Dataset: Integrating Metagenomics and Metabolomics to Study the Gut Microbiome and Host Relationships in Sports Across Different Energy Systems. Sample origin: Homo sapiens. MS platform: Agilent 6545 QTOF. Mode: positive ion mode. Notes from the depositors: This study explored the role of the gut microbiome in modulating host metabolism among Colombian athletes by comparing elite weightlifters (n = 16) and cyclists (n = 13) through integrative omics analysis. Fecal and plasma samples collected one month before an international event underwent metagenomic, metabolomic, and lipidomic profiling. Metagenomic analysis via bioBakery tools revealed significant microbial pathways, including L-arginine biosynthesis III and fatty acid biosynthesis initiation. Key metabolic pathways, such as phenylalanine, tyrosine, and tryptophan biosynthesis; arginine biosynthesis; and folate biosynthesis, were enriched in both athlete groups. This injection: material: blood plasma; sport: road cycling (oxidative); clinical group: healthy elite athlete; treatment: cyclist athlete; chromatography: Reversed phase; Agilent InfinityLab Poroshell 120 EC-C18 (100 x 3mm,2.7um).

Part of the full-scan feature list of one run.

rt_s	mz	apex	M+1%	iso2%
814	150.113	1.3e3	-	-
814	253.253	1.3e3	-	-
815	644.496	5.7e3	48	-
815	450.319	3.3e3	35	-
815	505.351	2.8e3	-	-
815	346.009	2.2e3	-	-
815	574.266	2.0e3	-	-
815	419.316	1.3e3	-	-
816	71.929	1.8e3	-	-
816	781.625	1.5e3	-	-
816	483.275	1.4e3	-	-
817	600.470	7.8e3	31	-
817	199.170	5.9e3	-	-
817	648.468	1.8e3	-	-
817	485.350	1.4e3	-	-
818	552.403	5.0e3	33	-
818	344.317	2.2e3	-	-
818	730.494	1.6e3	-	-
818	921.457	1.5e3	-	-
818	431.394	1.4e3	-	-
819	163.075	1.9e3	-	-
820	556.443	6.7e3	33	-
820	579.221	1.8e3	-	-
820	602.431	1.8e3	57	-
820	304.320	1.3e3	-	-
821	787.658	3.9e3	-	-
821	580.416	3.6e3	64	-
821	604.441	1.7e3	-	-
821	716.519	1.4e3	-	-
821	97.065	1.4e3	-	-
822	532.373	4.0e3	24	-
822	796.586	3.2e3	-	-
822	890.530	1.3e3	-	-
823	521.421	5.6e3	-	-
823	561.414	2.4e3	-	-
823	386.382	2.0e3	-	-
823	111.008	1.9e3	-	-
823	907.496	1.7e3	-	-
823	431.352	1.4e3	-	-
823	271.319	1.3e3	-	-
824	468.391	7.9e3	32	-
824	425.215	5.5e3	-	-
824	558.404	4.4e3	59	-
824	399.326	3.3e3	-	-
824	139.003	3.0e3	-	-
824	781.594	2.5e3	-	-
824	383.205	2.2e3	-	-
824	339.272	2.0e3	-	-
824	361.222	1.8e3	-	-
824	736.524	1.6e3	-	-
824	882.579	1.5e3	-	-
824	560.415	1.3e3	-	-
824	516.390	1.3e3	-	-
825	376.319	6.4e3	36	-
825	568.458	4.9e3	-	-
825	129.018	4.0e3	-	-
825	481.350	2.6e3	-	-
825	380.317	2.1e3	-	-
825	692.495	1.8e3	-	-
825	347.162	1.5e3	-	-
825	429.320	1.3e3	-	-
825	822.637	1.3e3	-	-
826	424.365	6.9e3	30	-
826	407.337	5.1e3	35	-
826	536.391	4.2e3	59	-
826	319.300	2.8e3	-	-
826	195.122	1.9e3	-	-
826	436.775	1.7e3	-	-
826	75.954	1.5e3	-	-
827	319.285	6.6e3	-	-
827	133.086	3.0e3	-	-
827	372.254	2.2e3	-	-
827	177.112	2.2e3	-	-
827	341.267	2.0e3	-	-
827	458.349	2.0e3	-	-
827	380.338	1.6e3	-	-
827	769.554	1.5e3	-	-
827	560.370	1.3e3	-	-
827	733.611	1.3e3	-	-
828	386.233	5.9e3	-	-
828	746.569	2.7e3	-	-
828	297.241	2.4e3	-	-
828	391.189	2.2e3	-	-
828	718.575	1.8e3	-	-
828	205.123	1.7e3	-	-
828	838.554	1.6e3	70	-
828	886.494	1.6e3	-	-
828	505.350	1.4e3	-	-
828	71.086	1.3e3	-	-
828	802.537	1.3e3	-	-
828	341.288	1.3e3	-	-
828	864.511	1.3e3	-	-
829	678.506	4.9e3	-	-
829	514.378	3.0e3	61	-
829	816.640	1.8e3	-	-
829	805.612	1.8e3	-	-
829	824.561	1.6e3	-	-
829	828.553	1.3e3	-	-
829	725.559	1.2e3	-	-
830	882.492	3.5e3	-	-
830	112.100	2.0e3	-	-
830	114.091	1.8e3	-	-
830	921.454	1.8e3	-	-
830	337.167	1.2e3	-	-
831	456.405	6.9e3	-	-
831	388.395	6.4e3	-	-
831	620.495	5.0e3	-	-
831	449.363	1.5e3	-	-
831	121.072	1.5e3	-	-
831	489.356	1.4e3	-	-
831	755.576	1.3e3	-	-
832	281.248	6.1e3	-	-
832	794.525	2.9e3	46	-
832	492.364	1.9e3	78	-
832	416.366	1.8e3	-	-
832	299.258	1.8e3	-	-
832	812.561	1.5e3	-	-
832	817.642	1.5e3	-	-
832	121.040	1.3e3	-	-
832	507.366	5.1e3	-	-
832	717.556	2.2e3	-	-
832	617.475	1.8e3	-	-
832	253.253	1.6e3	-	-
832	719.575	1.4e3	-	-
832	719.538	1.4e3	-	-
832	504.345	1.4e3	-	-
833	300.290	8.7e3	-	-
833	507.272	6.1e3	-	-
833	133.101	5.1e3	-	-
833	523.247	4.8e3	-	-
833	502.322	3.1e3	-	-
833	171.102	2.7e3	-	-
833	931.496	1.9e3	64	-
833	189.113	1.8e3	-	-
833	470.350	1.6e3	-	-
833	380.317	1.6e3	-	-
833	597.509	1.4e3	-	-
833	865.491	1.4e3	-	-
833	807.630	1.4e3	-	-
834	750.501	3.1e3	42	-
834	781.618	2.2e3	-	-
834	797.613	2.2e3	-	-
834	820.585	1.8e3	-	-
834	798.598	1.7e3	-	-
834	483.368	1.4e3	-	-
834	282.252	1.3e3	-	-
834	740.561	1.3e3	-	-
835	465.357	2.3e3	-	-
835	559.472	1.6e3	-	-
835	785.709	1.5e3	-	-
835	716.559	1.3e3	-	-
836	447.346	2.8e3	-	-
836	406.330	2.4e3	-	-
836	121.028	2.0e3	-	-
836	621.499	2.0e3	-	-
836	579.499	1.7e3	-	-
836	852.550	1.3e3	-	-
836	863.509	1.3e3	-	-
837	904.479	7.1e3	69	-
837	536.408	6.0e3	39	-
837	273.186	2.4e3	-	-
837	788.675	1.7e3	-	-
837	747.608	1.7e3	-	-
837	887.505	1.5e3	-	-
837	482.418	1.5e3	-	-
837	896.453	1.3e3	-	-
837	817.592	1.3e3	-	-
838	706.475	2.9e3	47	-
838	718.561	1.9e3	-	-
838	922.463	1.8e3	-	-
838	779.539	1.6e3	-	-
838	823.538	1.6e3	-	-
838	888.517	1.4e3	-	-
838	859.501	1.4e3	-	-
838	773.652	1.3e3	-	-
839	880.478	4.5e3	-	-
839	718.578	1.9e3	-	-
839	93.956	1.9e3	-	-
839	463.342	1.5e3	-	-
839	788.557	1.4e3	-	-
839	720.591	1.3e3	-	-
840	428.338	6.6e3	21	-
840	336.328	5.5e3	-	-
840	820.527	4.6e3	-	-
840	386.400	3.4e3	-	-
840	319.300	2.0e3	-	-
840	479.333	1.7e3	-	-
840	799.540	1.5e3	-	-
840	675.507	1.3e3	-	-
840	798.628	1.3e3	-	-
840	858.495	1.3e3	-	-
841	584.489	2.0e3	-	-
841	501.394	1.9e3	-	-
841	560.370	1.5e3	-	-
842	662.449	4.4e3	-	-
842	870.683	1.6e3	-	-
843	109.065	8.9e3	-	-
843	77.039	6.4e3	-	-
843	587.215	5.7e3	-	-
843	247.133	5.7e3	-	-
843	141.091	5.6e3	-	-
843	81.070	5.6e3	-	-
843	69.070	5.5e3	-	-
843	135.081	5.5e3	-	-
843	123.081	4.9e3	-	-
843	87.081	4.6e3	-	-
843	57.034	4.1e3	-	-
843	95.086	3.9e3	-	-
843	251.128	3.9e3	-	-
843	187.097	3.9e3	-	-
843	117.055	3.8e3	-	-
843	103.075	3.8e3	-	-
843	544.363	3.7e3	-	-
843	187.112	3.7e3	-	-
843	134.127	3.3e3	-	-
843	83.086	3.1e3	-	-
843	131.086	2.9e3	-	-
843	97.065	2.8e3	-	-
843	115.039	2.8e3	-	-
843	55.055	2.4e3	-	-
843	71.050	2.3e3	-	-
843	129.055	2.1e3	-	-
843	97.029	2.0e3	-	-
843	71.086	1.3e3	-	-
844	107.086	6.1e3	-	-
844	169.086	5.3e3	-	-
844	85.029	4.3e3	-	-
844	57.070	4.2e3	-	-
844	69.034	4.0e3	-	-
844	117.070	3.6e3	-	-
844	625.397	3.3e3	-	-
844	99.044	2.8e3	-	-
844	93.070	2.6e3	-	-
844	95.049	1.6e3	-	-
844	106.086	1.4e3	-	-
844	87.044	1.3e3	-	-
845	746.566	7.6e3	37	17
845	194.118	4.2e3	-	-
845	150.113	1.8e3	-	-
845	520.337	1.4e3	-	-
846	281.052	7.2e3	-	-
846	102.092	2.7e3	-	-
846	520.313	1.8e3	-	-
847	732.606	3.0e3	60	-
847	618.422	2.9e3	54	-
847	508.371	2.6e3	-	-
847	121.040	1.8e3	-	-
847	122.054	1.7e3	-	-
847	150.027	1.4e3	-	-
847	212.238	1.3e3	-	-
848	281.248	6.8e3	-	-
848	702.537	6.7e3	50	-
848	481.351	5.0e3	-	-
848	820.577	2.0e3	-	-
848	742.623	1.8e3	-	-
849	885.501	2.5e3	-	-
849	725.532	1.5e3	-	-
849	62.929	1.5e3	-	-
849	549.414	1.4e3	-	-
849	431.393	1.4e3	-	-
850	658.511	8.5e3	53	19
850	281.154	5.3e3	-	-
850	905.482	5.0e3	-	-
850	344.263	4.8e3	-	-
851	121.065	6.9e3	-	-
851	251.047	4.6e3	-	-
851	116.972	4.4e3	-	-
851	574.396	3.2e3	59	-
851	781.618	2.5e3	-	-
851	415.255	1.6e3	-	-
851	425.364	1.6e3	-	-
852	374.303	8.3e3	-	-
852	445.121	6.6e3	45	-
852	207.033	4.6e3	-	-
852	355.070	4.5e3	-	-
852	149.045	4.0e3	-	-
852	485.333	3.4e3	-	-
852	352.340	3.0e3	-	-
852	679.510	2.6e3	-	-
852	485.114	2.3e3	-	-
852	209.011	1.8e3	-	-
852	407.353	1.5e3	-	-
852	932.497	1.5e3	-	-
852	789.560	1.4e3	-	-
853	335.295	7.3e3	-	-
853	501.394	4.7e3	-	-
853	502.396	2.6e3	-	-
853	352.358	1.8e3	-	-
853	349.295	1.3e3	-	-
853	764.602	1.2e3	-	-
854	279.232	3.8e3	-	-
854	371.228	1.8e3	-	-
854	597.509	1.4e3	-	-
854	165.091	1.3e3	-	-
855	400.248	5.4e3	-	-
855	405.204	3.5e3	-	-
855	205.122	2.2e3	-	-
855	177.127	1.6e3	-	-
855	531.367	1.6e3	-	-
855	890.495	1.5e3	-	-
855	424.364	1.5e3	-	-
855	393.322	1.4e3	-	-
856	314.271	4.3e3	-	-
856	263.237	2.8e3	-	-
856	530.369	2.5e3	-	-
856	132.102	2.4e3	-	-
856	485.356	2.2e3	-	-
856	121.028	1.9e3	-	-
857	507.367	6.0e3	-	-
857	272.222	1.8e3	-	-
857	74.938	1.8e3	-	-
857	339.273	1.4e3	-	-
858	489.356	6.8e3	33	-
858	387.312	6.4e3	26	-
858	509.382	3.9e3	-	-
858	403.358	3.6e3	-	-
858	848.595	3.4e3	-	-
858	313.275	2.7e3	-	-
858	283.175	1.8e3	-	-
858	764.522	1.3e3	-	-
859	904.479	7.7e3	-	-
859	326.306	3.2e3	-	-
859	515.371	2.2e3	-	-
859	431.352	1.7e3	-	-
859	720.590	1.3e3	-	-
860	77.941	6.1e3	-	-
860	195.123	3.1e3	-	-
860	327.201	2.1e3	-	-
860	726.558	1.5e3	-	-
860	776.560	1.4e3	-	-
860	903.481	1.3e3	-	-
860	235.206	1.3e3	-	-
860	800.614	1.3e3	-	-
861	450.319	8.8e3	21	-
861	619.492	8.4e3	-	-
861	336.327	6.7e3	-	-
861	428.338	6.2e3	-	-
861	562.423	5.7e3	29	-
861	354.337	2.7e3	-	-
861	319.299	2.5e3	-	-
861	101.060	1.4e3	-	-
861	902.480	1.3e3	-	-
861	799.603	1.3e3	-	-
861	441.322	1.3e3	-	-
862	482.406	7.8e3	29	-
862	728.589	3.1e3	-	-
862	617.475	2.0e3	56	-
862	864.512	1.5e3	-	-
862	177.113	1.4e3	-	-
862	285.336	1.3e3	-	-
862	800.034	1.3e3	-	-
863	547.521	4.7e3	-	-
863	572.455	3.2e3	-	-
863	579.500	2.7e3	-	-
863	798.636	1.7e3	-	-
863	812.549	1.6e3	-	-
863	487.341	1.5e3	-	-
863	520.338	1.3e3	-	-
864	337.201	5.3e3	-	-
864	438.379	5.1e3	38	-
864	568.429	3.6e3	-	-
864	587.513	3.2e3	-	-
864	147.081	3.0e3	-	-
864	239.149	2.8e3	-	-
864	920.455	2.6e3	-	-
864	864.488	2.3e3	62	-
864	569.432	2.1e3	-	-
864	377.327	1.3e3	-	-
865	449.363	2.2e3	-	-
865	383.205	2.1e3	-	-
865	298.364	1.8e3	-	-
865	773.652	1.8e3	74	-
865	504.345	1.8e3	-	-
865	512.416	1.5e3	-	-
865	800.544	1.3e3	-	-
865	789.671	1.3e3	-	-
865	767.628	1.2e3	-	-
866	381.206	3.7e3	-	-
866	548.524	2.6e3	-	-
866	467.374	2.6e3	-	-
866	818.567	1.4e3	-	-
867	420.215	7.4e3	-	-
867	85.941	4.2e3	-	-
867	121.028	3.6e3	-	-
867	797.590	2.9e3	-	-
867	931.496	2.8e3	-	-
867	296.128	2.7e3	-	-
867	121.040	2.2e3	-	-
867	437.194	2.2e3	-	-
867	115.964	2.1e3	-	-
867	98.972	1.8e3	-	-
867	923.488	1.5e3	-	-
867	184.089	1.4e3	-	-
868	524.452	1.5e3	-	-
869	716.518	8.5e3	45	-
869	395.222	4.8e3	-	-
869	587.426	2.5e3	69	-
869	896.453	1.8e3	74	-
869	922.465	1.6e3	-	-
869	863.510	1.6e3	-	-
